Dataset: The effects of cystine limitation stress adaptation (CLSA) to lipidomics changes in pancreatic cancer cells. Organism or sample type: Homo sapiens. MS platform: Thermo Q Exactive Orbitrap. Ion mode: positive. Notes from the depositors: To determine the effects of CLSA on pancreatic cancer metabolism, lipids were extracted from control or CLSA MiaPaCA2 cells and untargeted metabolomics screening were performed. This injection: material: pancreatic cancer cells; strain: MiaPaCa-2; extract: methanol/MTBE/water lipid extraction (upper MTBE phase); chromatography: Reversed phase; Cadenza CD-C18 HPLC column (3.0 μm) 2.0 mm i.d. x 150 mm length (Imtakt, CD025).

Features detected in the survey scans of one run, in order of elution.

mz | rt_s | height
348.2018 | 1082 | 6.5e5
183.1857 | 1082 | 6.4e5
173.2094 | 1082 | 6.3e5
372.2746 | 1082 | 6.3e5
216.1595 | 1082 | 5.7e5
416.2647 | 1082 | 5.6e5
400.2694 | 1082 | 5.5e5
446.2754 | 1082 | 5.5e5
478.3006 | 1082 | 5.4e5
418.2439 | 1082 | 5.2e5
394.2440 | 1082 | 4.9e5
156.1748 | 1082 | 4.8e5
404.3012 | 1082 | 4.8e5
816.5536 | 1086 | 1.8e6
374.2537 | 1086 | 1.3e6
448.2909 | 1086 | 1.3e6
292.1756 | 1086 | 6.7e5
520.3489 | 1086 | 6.5e5
316.2120 | 1086 | 6.5e5
374.2902 | 1086 | 4.9e5
422.2753 | 1086 | 4.6e5
416.3010 | 1086 | 4.5e5
328.2486 | 1086 | 4.5e5
196.1697 | 1086 | 4.5e5
390.2124 | 1089 | 3.9e5
752.5588 | 1091 | 5.5e6
818.6056 | 1091 | 2.7e6
830.5677 | 1091 | 1.5e6
1083.7334 | 1091 | 1.2e6
916.5908 | 1094 | 4.1e6
202.1445 | 1094 | 1.2e6
1082.7318 | 1096 | 9.6e5
748.5276 | 1098 | 3.1e6
610.1842 | 1099 | 3.8e6
690.5065 | 1099 | 1.1e6
804.5517 | 1099 | 8.5e5
1024.6773 | 1104 | 4.0e6
183.1367 | 1107 | 3.5e6
780.5903 | 1107 | 3.3e6
816.5903 | 1107 | 3.2e6
